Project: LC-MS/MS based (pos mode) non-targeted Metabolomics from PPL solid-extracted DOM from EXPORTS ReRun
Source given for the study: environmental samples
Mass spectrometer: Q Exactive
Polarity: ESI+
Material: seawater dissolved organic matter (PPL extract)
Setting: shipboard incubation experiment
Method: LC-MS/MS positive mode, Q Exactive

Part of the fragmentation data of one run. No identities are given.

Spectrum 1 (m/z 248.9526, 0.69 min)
80.9484; 4
82.9455; 6
86.9934; 5
96.9223; 15
100.0248; 4
110.0091; 9
112.0067; 4
128.0195; 56
130.0167; 28
146.0301; 13
148.0275; 7
184.9101; 6
202.9206; 100
211.9530; 11
220.9314; 73
225.9367; 41
238.9424; 6
243.9480; 23

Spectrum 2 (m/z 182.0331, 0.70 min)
58.9541; 12
99.9803; 22
102.0223; 5
117.9907; 85
136.0011; 100
141.0063; 5
159.0171; 12

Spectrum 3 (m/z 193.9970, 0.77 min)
74.0971; 9
82.0144; 34
91.0244; 5
96.9957; 13
100.0248; 100
113.9640; 9
118.0351; 50
131.9740; 7
176.1096; 7
179.9812; 40
188.9915; 12

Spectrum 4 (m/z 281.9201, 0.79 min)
64.0165; 100
80.9483; 9
164.9205; 8
201.9300; 11
220.0082; 13
276.8989; 4

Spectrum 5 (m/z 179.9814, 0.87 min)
82.0144; 30
100.0248; 100
118.0352; 49
162.0906; 7
174.9755; 6
179.9812; 28

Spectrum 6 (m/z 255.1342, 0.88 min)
58.0657; 4
80.9485; 8
180.9602; 7
190.9446; 5
208.9550; 91
219.0546; 8
224.1105; 5
226.9652; 5
231.9710; 8
237.1213; 9
249.8756; 4
255.1360; 100

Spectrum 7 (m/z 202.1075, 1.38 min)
60.0451; 33
75.0447; 54
82.0655; 21
83.0497; 44
84.0450; 45
86.0603; 22
98.0605; 38
100.0758; 22
110.0604; 51
111.0442; 42
124.0758; 47
125.0601; 45
126.0552; 30
128.0708; 45
140.0704; 21
142.0862; 100
184.0970; 28
202.1062; 63

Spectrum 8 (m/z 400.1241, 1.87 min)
57.0707; 13
69.0342; 4
74.0970; 100
173.0954; 4
175.0751; 5
187.0748; 4
189.0924; 5
215.1069; 4
248.0942; 4
290.1024; 5
318.0985; 6
319.0805; 8
319.1186; 6
336.1099; 6
364.1022; 7
365.0855; 5
382.1116; 4

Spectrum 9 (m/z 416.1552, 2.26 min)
57.0706; 9
74.0971; 100
317.1012; 7
317.1389; 5
335.1118; 5
363.1078; 6

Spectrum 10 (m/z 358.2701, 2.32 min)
57.0705; 4
69.0704; 9
74.0971; 40
79.0546; 4
96.0813; 16
113.1074; 4
114.0917; 95
115.0751; 5
132.1022; 15
209.1652; 15
218.7746; 7
227.1755; 24
228.1595; 69
245.1862; 42
322.2501; 6
340.2592; 15
341.2436; 25
358.2688; 100

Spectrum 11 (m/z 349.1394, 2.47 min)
74.0972; 34
105.0703; 17
143.0858; 18
157.1011; 17
173.0963; 20
185.0965; 23
189.0913; 17
213.0909; 26
215.1064; 18
220.0509; 24
229.0867; 24
243.1020; 17
257.0817; 22
257.1182; 17
285.1126; 25
303.1300; 32
331.1250; 38
349.1365; 100

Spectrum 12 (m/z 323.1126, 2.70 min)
145.1012; 47
147.0809; 50
157.1009; 42
159.0800; 43
161.0957; 53
173.0959; 50
175.0755; 55
185.0952; 49
189.0902; 63
203.1060; 46
213.0910; 56
217.0850; 83
219.7490; 49
231.1001; 71
259.0987; 71
277.1137; 90
305.1094; 100
305.1482; 63

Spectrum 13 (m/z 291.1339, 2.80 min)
131.0859; 13
143.0854; 10
145.1013; 12
147.0801; 10
157.1017; 13
159.0800; 12
173.0961; 12
185.0961; 12
189.0903; 10
199.0750; 11
199.1113; 13
227.1057; 11
245.0810; 10
245.1170; 14
246.1114; 10
263.1385; 14
273.1208; 17
291.1322; 100

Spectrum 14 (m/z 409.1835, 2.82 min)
69.0342; 6
74.0971; 13
157.1016; 5
173.0969; 5
185.0965; 7
199.0761; 5
201.0916; 6
213.0924; 8
222.2272; 6
225.0912; 5
227.1075; 6
255.1033; 6
271.0983; 8
281.0817; 6
327.1255; 7
345.1405; 7
391.1534; 9
409.1862; 100

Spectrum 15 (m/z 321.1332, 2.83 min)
143.0856; 52
145.1013; 57
157.1012; 59
159.0805; 59
173.0954; 55
185.0964; 59
187.0751; 60
187.1107; 58
201.0907; 65
215.1057; 57
229.0859; 49
229.1223; 61
257.0824; 45
257.1188; 59
275.0944; 54
275.1364; 89
303.0916; 46
303.1317; 100

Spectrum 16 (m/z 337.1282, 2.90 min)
74.0970; 68
145.1011; 45
157.1012; 58
159.0807; 56
173.0965; 64
175.0751; 52
185.0954; 54
187.1111; 52
189.0905; 56
201.0912; 51
203.1063; 59
213.0905; 58
227.1073; 49
231.0988; 53
245.1151; 62
273.1144; 59
291.1283; 80
319.1255; 100

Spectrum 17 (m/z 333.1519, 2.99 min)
74.0971; 7
143.0855; 5
157.1016; 8
171.0809; 5
171.1171; 6
173.0964; 8
185.0954; 8
197.0962; 7
199.1120; 9
213.0908; 7
227.1064; 10
241.0869; 7
241.1223; 9
269.1179; 7
287.0958; 8
287.1279; 8
315.1285; 6
333.1499; 100

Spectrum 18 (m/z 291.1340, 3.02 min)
131.0852; 10
145.1009; 13
157.1010; 15
159.0802; 10
171.1170; 12
173.0966; 13
175.0757; 10
185.0959; 13
189.0906; 12
199.1115; 12
203.1054; 13
227.1060; 10
245.0829; 10
245.1197; 17
246.1126; 11
273.1200; 15
274.1068; 13
291.1326; 100

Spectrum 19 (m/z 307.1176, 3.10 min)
131.0858; 49
145.1011; 73
157.1013; 45
159.0805; 73
159.1166; 48
161.0958; 53
171.1166; 51
173.0961; 100
187.0748; 64
187.1119; 67
189.0913; 53
199.1118; 51
201.0906; 79
215.1063; 96
243.1020; 76
261.1172; 81
289.1141; 90
289.1531; 45

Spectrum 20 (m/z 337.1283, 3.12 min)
157.1014; 71
159.0811; 50
173.0963; 67
175.0760; 54
185.0966; 68
189.0906; 61
203.1059; 64
213.0909; 54
217.0861; 58
217.1224; 52
227.1073; 64
231.1002; 55
245.0805; 52
245.1155; 75
273.1133; 95
291.1293; 76
301.1082; 50
319.1255; 100

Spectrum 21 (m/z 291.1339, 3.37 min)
124.0759; 100
136.0756; 8
143.0856; 7
145.1013; 8
157.1015; 10
159.0803; 6
168.0654; 7
171.1165; 7
173.0961; 7
185.0964; 8
199.1112; 10
203.1064; 8
227.1063; 8
245.1291; 90
246.1121; 7
247.1453; 9
273.1187; 9
291.1327; 62

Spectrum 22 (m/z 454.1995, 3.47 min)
57.0705; 12
74.0971; 100
454.1992; 66

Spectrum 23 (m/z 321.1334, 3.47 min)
138.0918; 63
143.0856; 62
145.1012; 67
157.1012; 68
159.0801; 73
159.1168; 72
171.1169; 55
173.0963; 86
187.1115; 72
201.0908; 86
211.1113; 55
215.1057; 100
218.1230; 54
229.0858; 59
229.1222; 96
257.1169; 83
275.1292; 83
303.1273; 88

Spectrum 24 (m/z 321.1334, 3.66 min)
143.0853; 52
145.1010; 68
157.1017; 57
159.0804; 81
159.1168; 54
161.0960; 57
173.0959; 83
187.0753; 50
187.1118; 72
201.0909; 72
201.1272; 51
203.1054; 50
215.1068; 100
229.1236; 70
257.1174; 88
261.1147; 51
275.1298; 82
303.1281; 69

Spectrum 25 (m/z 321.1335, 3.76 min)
145.1014; 49
157.1013; 57
159.0803; 40
159.1172; 45
161.0960; 40
171.1171; 36
173.0964; 50
185.0966; 35
187.1121; 45
201.0912; 43
201.1269; 42
203.1072; 35
215.1070; 70
229.1219; 74
257.1175; 67
275.1296; 58
303.1263; 70
321.1382; 100

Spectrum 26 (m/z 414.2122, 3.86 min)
57.0706; 10
74.0971; 100

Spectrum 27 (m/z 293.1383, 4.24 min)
119.0856; 44
133.1013; 50
145.1012; 57
159.0806; 63
159.1169; 64
161.0960; 51
173.0961; 77
187.1115; 82
201.0914; 62
201.1269; 59
203.1065; 46
205.1216; 53
220.0959; 57
229.1220; 66
247.0961; 45
247.1310; 73
248.1282; 100
275.1311; 59

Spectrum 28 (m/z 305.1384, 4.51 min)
145.1014; 35
147.0810; 28
157.1009; 54
159.1169; 35
161.0957; 29
171.1168; 58
173.0959; 31
185.0960; 45
185.1329; 35
199.1118; 42
213.1274; 49
217.1222; 36
241.1222; 46
245.1180; 35
259.0972; 30
259.1332; 63
287.1292; 40
305.1418; 100

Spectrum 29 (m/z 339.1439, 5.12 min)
74.0971; 26
105.0703; 18
119.0858; 19
123.0808; 18
157.1015; 18
159.1166; 22
161.0963; 17
173.0962; 20
187.1119; 22
191.1068; 18
215.1071; 24
218.1066; 25
229.1218; 23
233.1165; 19
247.1314; 20
257.1176; 17
275.1281; 24
339.1409; 100

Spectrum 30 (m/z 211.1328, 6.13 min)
69.0701; 5
71.0498; 18
81.0700; 5
95.0859; 10
107.0861; 7
111.0443; 21
123.0807; 100
125.0962; 19
127.0749; 5
141.0903; 6
151.1120; 17
153.0910; 89
155.0847; 6
165.1273; 13
169.1007; 7
183.1155; 6
193.1207; 10
211.1315; 84
